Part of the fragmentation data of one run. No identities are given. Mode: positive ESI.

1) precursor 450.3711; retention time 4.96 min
450.378 100
424.217 1
421.681 1
360.084 1
355.160 1
256.259 3
255.163 1
254.247 1
236.171 1
214.239 2
213.239 7
212.237 37
212.119 2
180.147 1
151.106 1
147.090 1
133.084 3
101.057 1

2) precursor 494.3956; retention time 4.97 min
459.298 8
447.251 6
441.271 5
439.275 5
413.193 6
406.095 5
377.238 6
362.216 5
298.175 6
291.160 6
282.231 5
275.108 6
256.265 11
228.131 5
213.243 13
212.236 100
177.111 5
133.088 6

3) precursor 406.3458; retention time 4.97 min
406.351 100
404.282 9
391.245 12
388.304 11
386.228 11
383.067 11
373.227 9
371.257 9
367.179 10
360.058 9
353.170 11
347.107 9
341.242 9
271.239 12
240.056 12
212.235 29
134.088 10
107.062 12

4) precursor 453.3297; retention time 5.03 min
447.079 53
369.691 65
339.979 51
334.238 52
305.258 48
267.207 70
262.199 53
255.211 54
254.240 48
243.210 70
241.200 55
219.175 71
215.181 51
212.201 49
193.130 49
167.108 47
157.101 100
135.116 48

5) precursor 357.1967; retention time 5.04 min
355.287 49
355.199 100
339.225 40
339.194 40
338.243 96
336.049 48
335.061 49
327.024 52
325.069 40
317.207 52
311.266 51
303.181 46
298.117 49
189.951 44
188.148 43
187.038 64
178.155 58
133.087 57

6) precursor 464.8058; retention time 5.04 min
464.811 100
462.334 31
453.819 27
334.189 24
301.216 34
270.243 56
268.227 24
266.158 23
251.123 23
237.082 24
232.250 26
224.196 31
199.097 24
195.109 33
193.052 25
177.109 56
176.124 27
121.101 35

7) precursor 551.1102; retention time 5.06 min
551.114 9
549.321 10
533.108 25
444.215 7
386.098 20
385.089 75
359.216 7
359.073 10
341.061 23
332.262 6
279.170 7
266.173 7
194.091 6
194.051 17
193.049 100
150.025 9
149.024 35
125.061 7

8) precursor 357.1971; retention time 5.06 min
357.200 100
355.257 2
355.223 2
352.990 2
339.212 2
338.236 2
327.061 2
326.054 4
309.250 2
263.986 2
252.188 2
251.193 2
243.175 2
199.012 3
193.047 3
167.994 2
155.086 2
123.113 2

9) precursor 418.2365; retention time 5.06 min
418.242 23
403.219 2
402.220 15
401.281 2
401.215 100
399.287 2
359.202 2
357.195 2
329.159 10
255.153 4
203.114 2
202.114 4
201.112 32
184.104 2
183.100 7
129.054 14
111.040 2
101.060 3

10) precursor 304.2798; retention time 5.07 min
299.265 27
287.247 34
269.210 35
269.186 66
259.215 23
256.263 100
231.136 23
214.122 29
212.108 25
199.178 22
172.095 28
147.116 29
139.110 25
134.099 24
118.095 33
107.079 21
105.066 29
83.084 37

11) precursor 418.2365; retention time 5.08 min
402.219 11
401.214 100
399.292 9
398.250 3
381.280 5
357.203 3
339.207 3
329.161 10
311.145 2
271.219 3
202.117 3
201.110 23
189.121 3
184.107 3
183.107 5
129.054 16
117.055 3
101.058 4

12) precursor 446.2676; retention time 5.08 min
446.269 38
444.361 11
431.126 5
430.120 47
429.115 100
395.277 5
387.092 6
386.102 12
385.091 26
376.236 5
341.057 14
207.122 4
207.054 5
193.048 13
113.130 4
103.076 5
97.101 5
87.047 6

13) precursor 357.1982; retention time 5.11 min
357.200 100
355.229 20
355.191 40
355.166 15
339.224 15
321.118 16
315.193 15
312.061 19
311.247 18
311.181 17
275.204 21
235.859 16
233.091 26
229.131 19
187.031 24
147.102 25
103.979 18
98.986 26

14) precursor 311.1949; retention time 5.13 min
308.133 15
293.059 6
291.229 8
291.191 10
277.126 7
275.189 8
265.171 12
242.121 7
235.201 12
202.015 7
175.002 19
149.096 11
143.878 2
143.010 100
98.983 82

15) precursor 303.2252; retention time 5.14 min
283.160 45
275.207 28
267.222 45
258.230 95
257.224 100
255.204 28
245.052 32
243.722 28
233.159 21
217.031 67
189.160 45
185.131 34
179.105 43
177.091 38
175.143 37
155.082 27
149.132 43
123.114 81

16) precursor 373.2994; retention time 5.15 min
373.305 91
255.250 12
254.246 100
120.066 1

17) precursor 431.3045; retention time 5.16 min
429.287 11
429.218 12
409.226 14
369.160 12
350.164 11
342.178 15
314.261 11
299.277 12
298.271 26
254.244 100
230.257 12
228.118 100
204.076 13
193.045 12
171.135 15
143.108 13
133.062 11
127.108 13

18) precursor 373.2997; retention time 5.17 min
371.225 3
362.223 3
330.993 3
329.172 2
327.016 3
326.245 3
311.121 2
307.231 5
303.220 2
301.069 2
295.268 3
265.173 3
255.247 16
254.305 3
254.247 100
241.095 2
231.149 2
111.047 4

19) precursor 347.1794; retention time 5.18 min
345.198 88
314.224 27
303.194 41
285.180 29
259.233 27
259.127 24
245.113 40
243.178 28
242.238 29
231.103 100
220.107 38
219.101 90
207.110 24
205.087 26
168.105 33
160.132 33
159.080 25
133.110 29

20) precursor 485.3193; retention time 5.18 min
485.324 100
483.800 7
483.300 8
465.271 7
455.320 12
439.321 10
424.113 6
393.182 7
391.295 7
379.119 5
250.154 6
241.195 6
203.139 6
179.137 6
177.112 5
155.084 6
133.083 17
117.087 6

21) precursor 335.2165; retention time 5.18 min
317.210 100
316.180 31
301.203 27
289.211 37
283.200 32
273.215 42
271.203 81
270.895 26
257.194 35
254.206 28
253.197 41
215.145 29
199.111 33
193.125 60
186.112 37
181.112 33
172.121 29
165.110 34

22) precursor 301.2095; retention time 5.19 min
301.212 76
298.182 17
284.153 18
259.256 19
256.216 33
255.211 100
254.201 20
201.163 18
195.079 27
193.118 19
186.145 23
179.074 22
173.130 22
159.114 28
149.101 18
123.115 25
104.962 30
95.083 27

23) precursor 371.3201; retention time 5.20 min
270.271 2
269.265 18
268.262 100

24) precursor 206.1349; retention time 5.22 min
206.137 100
197.139 4
188.128 12
186.163 5
186.108 3
165.953 3
149.023 2
76.076 11

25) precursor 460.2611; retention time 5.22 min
460.267 42
417.227 4
416.215 16
415.210 100
377.156 3
355.262 3
307.159 3
282.143 4
281.138 12
173.108 3
157.096 3
147.067 6
135.079 12
129.054 3
120.088 5
119.085 60
111.047 3
81.952 3

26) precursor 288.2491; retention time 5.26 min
271.233 49
271.197 37
269.149 38
269.081 25
242.173 43
236.153 45
227.195 93
210.193 64
198.102 57
192.886 47
189.127 60
175.144 68
173.099 41
171.104 43
107.083 42
106.085 100
101.060 49
88.073 68

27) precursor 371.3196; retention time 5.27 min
353.168 3
349.110 3
335.231 3
330.099 2
329.101 3
325.171 2
323.061 3
307.230 2
275.049 3
269.263 11
269.164 2
268.263 100
254.246 3
182.915 2
133.098 3
115.039 2
109.103 2
107.086 2

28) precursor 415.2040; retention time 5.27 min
415.208 13
394.149 10
393.759 21
356.191 11
350.124 20
349.112 9
336.190 9
285.147 10
281.132 13
255.208 9
249.061 9
191.039 10
175.149 10
157.021 10
135.079 21
120.092 9
119.084 100
107.088 10

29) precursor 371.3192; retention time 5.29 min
369.226 4
354.235 7
353.255 4
349.109 8
336.228 5
335.219 21
331.105 4
307.223 9
305.823 4
288.205 5
273.174 4
270.263 5
269.265 12
268.262 100
254.247 4
244.986 4
201.181 5
167.106 30

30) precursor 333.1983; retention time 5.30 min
333.199 35
318.200 15
317.209 15
316.208 28
315.191 41
289.209 19
288.198 43
287.200 100
271.200 42
269.191 41
259.206 33
239.165 15
229.153 25
229.097 20
207.097 15
189.120 15
185.132 16
171.059 17

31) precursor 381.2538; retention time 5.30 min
352.165 65
345.188 69
340.192 91
339.180 79
338.169 59
323.918 75
323.128 69
319.229 62
301.212 80
301.130 64
299.164 56
291.219 71
270.250 82
251.231 60
243.209 57
211.149 59
203.183 100
133.085 97

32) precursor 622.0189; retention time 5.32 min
622.024 100
619.901 4
540.027 4
477.983 5
413.978 4
394.158 3
373.983 3
349.963 3
344.313 3
315.137 3
292.919 4
254.149 3
228.905 3
227.925 3
196.960 2
193.046 3
90.061 3
89.061 3

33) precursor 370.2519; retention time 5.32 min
355.069 24
353.239 23
342.317 18
336.227 14
335.219 34
331.110 20
317.216 16
295.226 22
291.220 14
268.262 100
254.246 18
248.041 15
244.989 17
235.186 33
167.103 41
163.108 18
143.084 18
135.123 16

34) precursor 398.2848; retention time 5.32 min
398.287 31
378.269 36
359.216 40
357.207 45
338.231 23
333.141 46
320.215 21
315.125 100
302.239 21
299.179 20
273.209 21
235.937 33
173.132 23
135.117 23
133.085 26
120.964 32
102.066 34
99.060 28

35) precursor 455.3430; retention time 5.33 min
453.256 60
439.324 63
439.285 85
411.285 100
393.288 91
333.092 81
331.103 70
297.178 60
223.125 71
207.173 71
203.143 73
193.050 60
188.147 81
187.153 91
112.954 63
109.101 71
89.062 70
87.044 83

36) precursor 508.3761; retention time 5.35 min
508.382 57
491.370 13
490.370 62
447.359 11
446.351 33
403.322 18
402.320 64
359.294 26
358.293 100
326.214 10
315.272 14
314.266 84
272.245 7
271.246 11
270.242 52
226.215 9
195.121 13
135.115 8

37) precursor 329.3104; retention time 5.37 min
329.313 58
327.199 1
313.210 1
295.219 1
270.267 2
269.264 15
268.262 100
240.233 1
233.179 1
226.212 3
165.122 1
162.138 1
119.085 1
117.097 1
109.098 1
106.090 1
105.067 1
98.982 1

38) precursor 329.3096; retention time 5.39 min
327.196 4
309.087 4
308.216 4
298.185 2
269.262 19
269.210 2
268.261 100
268.215 3
265.146 2
231.112 2
226.219 3
202.948 2
193.190 2
193.088 6
171.077 3
161.131 3
111.116 3
105.072 6

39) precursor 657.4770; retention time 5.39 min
641.464 53
640.462 100
579.420 9
535.410 10
534.397 35
491.390 9
490.373 56
458.292 11
447.356 9
446.346 45
403.325 13
402.318 78
359.296 17
359.217 7
358.292 58
315.271 10
314.267 14
233.177 7

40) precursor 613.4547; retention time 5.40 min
597.443 28
596.442 100
578.417 16
551.275 10
535.396 9
491.383 12
490.370 31
448.351 11
446.339 17
414.262 10
402.322 52
362.232 10
359.298 29
358.294 74
321.144 33
314.268 19
299.161 11
270.241 10

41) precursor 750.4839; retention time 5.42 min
750.495 100
748.535 4
748.488 2
747.467 3
747.423 2
730.530 3
590.345 2
581.857 3
556.382 3
535.401 4
448.348 2
333.161 2
320.227 3
306.158 2
261.128 3
203.104 2
188.098 3
123.077 3

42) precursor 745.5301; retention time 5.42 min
729.518 96
728.519 100
622.447 29
578.429 21
535.404 21
534.400 42
491.373 20
490.365 38
446.346 73
423.250 17
413.194 21
403.324 30
402.317 30
358.313 23
358.291 41
283.169 15
220.145 23
133.091 26

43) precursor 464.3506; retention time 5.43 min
464.357 63
427.282 1
421.323 2
420.329 9
405.284 1
396.253 2
282.188 4
270.272 1
270.239 2
227.218 19
226.215 100
223.136 2
208.145 1
161.092 1
158.124 1
142.022 1
133.089 2
89.058 1

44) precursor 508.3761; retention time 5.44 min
473.133 3
465.359 5
464.353 20
432.151 3
393.206 3
362.338 3
283.182 3
267.197 4
228.220 4
227.220 20
226.215 100
206.135 3
191.058 3
135.114 3
133.105 3
133.085 4
103.073 3
101.063 3

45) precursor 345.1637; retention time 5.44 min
343.201 7
305.183 12
304.246 8
303.231 24
267.864 7
241.230 11
223.172 9
204.030 17
202.253 10
201.159 9
201.031 8
164.009 7
163.002 100
149.137 9
145.100 11
144.991 8
116.037 9
93.071 13

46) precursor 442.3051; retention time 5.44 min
442.311 100
423.357 5
423.310 5
402.154 21
397.176 9
379.141 23
362.147 9
361.133 12
355.122 6
351.156 8
333.139 10
316.120 6
315.124 10
287.190 8
251.164 12
239.129 7
200.160 6
134.092 6

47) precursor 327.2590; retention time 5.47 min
325.175 24
307.191 45
292.226 20
280.135 32
270.242 23
236.219 54
226.214 81
211.102 34
199.166 26
174.990 34
171.115 37
170.105 40
159.118 34
145.095 83
133.103 38
128.069 100
125.019 28
123.078 45

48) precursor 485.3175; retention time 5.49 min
458.329 35
457.330 32
439.320 47
412.325 21
411.325 72
394.318 15
393.309 33
376.298 13
375.303 12
307.281 33
306.277 100
247.170 26
235.168 23
219.172 15
189.163 16
188.146 19
187.147 59
175.147 15

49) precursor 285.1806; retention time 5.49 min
271.133 19
269.162 17
268.177 31
267.174 100
256.173 20
239.178 12
239.148 18
225.161 14
225.122 44
224.150 15
224.117 10
195.078 15
173.160 26
169.098 23
113.064 19
107.084 19
98.983 14
85.066 44

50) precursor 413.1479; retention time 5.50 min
390.123 31
372.124 70
367.112 38
349.112 90
333.139 30
332.118 48
331.105 100
330.132 32
301.171 25
300.139 50
293.211 24
290.163 24
285.151 32
259.057 35
205.958 26
203.137 23
118.089 25
111.134 29

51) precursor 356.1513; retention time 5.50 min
356.154 36
351.148 30
333.137 100
315.132 45
313.187 35
302.208 23
277.209 23
274.224 38
271.185 23
251.169 28
251.147 19
228.101 26
193.088 26
171.155 33
170.154 40
169.171 23
157.060 20
111.113 21

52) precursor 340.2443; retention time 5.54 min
340.249 100
338.171 26
332.679 27
323.257 58
321.213 33
321.180 41
307.193 28
289.011 31
287.230 35
253.199 35
249.147 29
234.111 30
165.058 33
151.037 31
141.967 31
139.146 40
111.115 55
109.096 44

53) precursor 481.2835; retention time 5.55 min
481.288 100
479.267 12
432.168 10
417.143 9
399.171 12
379.188 15
361.175 10
312.694 10
306.194 10
295.137 10
284.253 11
213.164 10
189.150 9
189.034 8
180.107 13
177.107 9
133.083 11
131.073 8

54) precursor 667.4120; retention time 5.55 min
665.446 8
665.373 11
664.392 12
589.417 6
411.127 9
388.229 13
386.233 30
346.209 29
345.207 100
342.206 7
328.195 6
327.192 23
319.230 8
297.147 6
247.079 6
211.119 7
177.109 6
89.061 10

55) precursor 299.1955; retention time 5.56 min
299.200 100
282.283 2
282.191 2
281.188 10
263.182 2
254.197 18
253.194 81
240.142 2
212.150 6
211.149 18
210.142 3
197.132 13
183.115 5
159.117 5
155.085 5
133.101 2
117.070 3
95.085 2

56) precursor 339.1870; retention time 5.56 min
339.192 100
337.250 5
337.161 6
337.077 5
322.184 19
321.246 3
321.182 81
320.250 5
319.220 7
303.230 11
295.208 6
292.121 5
275.263 4
207.099 5
188.149 5
169.112 4
151.105 5
85.098 4

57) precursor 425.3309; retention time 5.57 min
425.332 100
423.355 22
419.157 19
404.214 16
385.107 17
371.220 18
367.089 16
351.701 18
330.143 22
307.275 29
306.318 22
306.278 77
266.110 16
175.142 25
151.099 15
147.097 15
110.041 21
95.084 16

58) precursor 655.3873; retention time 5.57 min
655.392 16
651.908 4
640.463 5
613.275 3
608.378 3
438.212 3
380.209 7
362.207 6
345.206 4
341.202 8
340.198 25
339.193 100
322.186 11
321.182 40
317.216 9
314.269 3
299.203 4
133.090 3

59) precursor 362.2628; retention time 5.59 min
321.242 100
321.151 47
319.215 22
317.214 32
303.233 63
299.196 39
273.214 35
257.223 35
257.155 21
211.157 20
205.130 21
201.159 20
193.130 29
187.146 22
173.128 24
159.120 23
145.100 21
133.099 30

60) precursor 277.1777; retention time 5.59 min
277.182 85
275.228 14
269.190 14
267.121 31
236.137 21
223.120 27
221.123 18
207.102 74
193.084 58
188.143 20
176.154 25
152.147 24
137.130 42
135.079 30
111.120 28
109.103 16
96.086 23
95.087 100

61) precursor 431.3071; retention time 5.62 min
429.274 73
413.306 100
360.161 30
323.216 37
300.224 39
295.680 34
270.245 30
255.206 32
254.250 30
227.987 32
227.104 32
190.116 42
176.137 34
167.101 35
161.129 41
158.105 34
151.098 39
97.065 38

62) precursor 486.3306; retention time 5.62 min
484.385 55
484.291 56
474.826 40
467.359 100
424.323 41
383.263 52
349.174 54
339.697 48
322.719 57
310.180 50
298.268 78
277.096 37
268.187 48
255.214 41
239.157 51
181.124 41
166.091 51
133.085 50

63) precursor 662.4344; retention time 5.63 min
662.443 100
660.533 1
660.484 1
659.440 1
652.960 1
642.455 1
503.316 1
448.357 1
397.255 1
339.711 1
325.224 1
307.209 1
305.183 1
277.183 1
265.158 1
145.019 1
135.090 1
117.092 1

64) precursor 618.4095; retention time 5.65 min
618.416 100
616.454 7
580.341 3
540.013 2
522.423 2
458.215 2
408.272 2
363.176 2
325.138 2
321.152 4
316.115 2
283.172 2
243.132 2
241.231 2
191.126 4
175.115 2
139.076 2
133.087 5

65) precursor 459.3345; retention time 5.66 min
457.327 3
457.289 3
457.254 3
383.767 3
326.322 3
287.130 3
284.280 3
283.310 3
283.277 13
282.278 100
271.171 3
261.135 3
235.108 3
226.216 2
212.117 3
159.097 3
153.092 3
143.109 4

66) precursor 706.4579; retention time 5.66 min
704.518 100
704.438 39
460.729 44
406.189 48
400.235 39
390.669 37
374.178 39
359.230 59
358.211 41
329.220 39
287.202 37
283.299 42
269.074 37
262.111 56
253.120 49
163.148 49
162.100 40
103.071 43

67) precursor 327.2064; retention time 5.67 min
325.176 76
311.162 58
297.117 66
293.211 57
285.283 100
275.274 49
271.901 39
265.228 59
225.043 47
194.072 11
188.163 78
105.067 67

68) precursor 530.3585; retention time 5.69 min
530.361 100
528.411 17
453.333 15
404.245 11
375.120 11
346.176 11
337.741 10
333.151 11
286.223 10
259.153 10
236.151 17
228.109 10
217.110 10
214.111 10
199.151 10
177.126 13
166.087 16
131.106 11

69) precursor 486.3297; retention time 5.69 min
484.344 63
484.224 100
474.354 62
449.304 76
448.240 98
395.258 85
375.180 99
339.153 64
329.236 65
325.683 73
296.192 62
257.184 65
230.249 62
213.167 66
213.125 79
203.180 73
191.127 87
146.091 72

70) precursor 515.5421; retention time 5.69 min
515.548 43
508.334 3
506.854 4
463.290 3
395.159 4
366.254 5
358.103 3
316.205 5
309.146 3
261.143 3
259.283 14
258.278 100
254.251 3
239.072 4
200.167 4
161.116 4
148.058 5
97.070 4

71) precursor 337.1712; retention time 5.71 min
337.176 100
319.237 2
301.201 2
289.214 3
287.146 1
283.206 2
274.220 2
272.202 2
271.204 4
247.167 2
243.209 3
207.105 1
193.121 2
153.093 1
151.080 2
149.133 2
123.108 2
119.085 1

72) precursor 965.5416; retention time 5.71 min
932.473 1
922.011 1
655.394 1
653.375 2
652.370 7
651.368 14
379.208 2
378.204 4
341.203 2
341.161 1
339.190 5
338.179 18
337.176 100
337.117 1
335.231 1
333.204 2
319.231 1
315.200 1

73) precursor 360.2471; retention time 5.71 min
360.249 51
358.269 35
358.214 42
343.184 33
320.215 39
319.222 35
318.298 49
317.187 30
316.192 30
315.194 68
297.242 30
282.239 30
257.248 29
256.227 100
245.230 45
221.134 45
212.230 75
173.105 44

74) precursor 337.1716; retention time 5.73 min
335.219 68
307.239 21
289.270 21
289.208 60
271.206 100
261.850 21
261.043 25
259.203 27
254.221 28
243.213 22
223.146 22
203.139 24
188.125 23
167.104 46
157.101 39
134.105 21
109.099 23
98.983 26

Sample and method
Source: Homo sapiens
Acquired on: maXis
Preparation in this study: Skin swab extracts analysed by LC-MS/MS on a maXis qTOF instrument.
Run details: material: skin swab extract
Study: skin swabs
Accession: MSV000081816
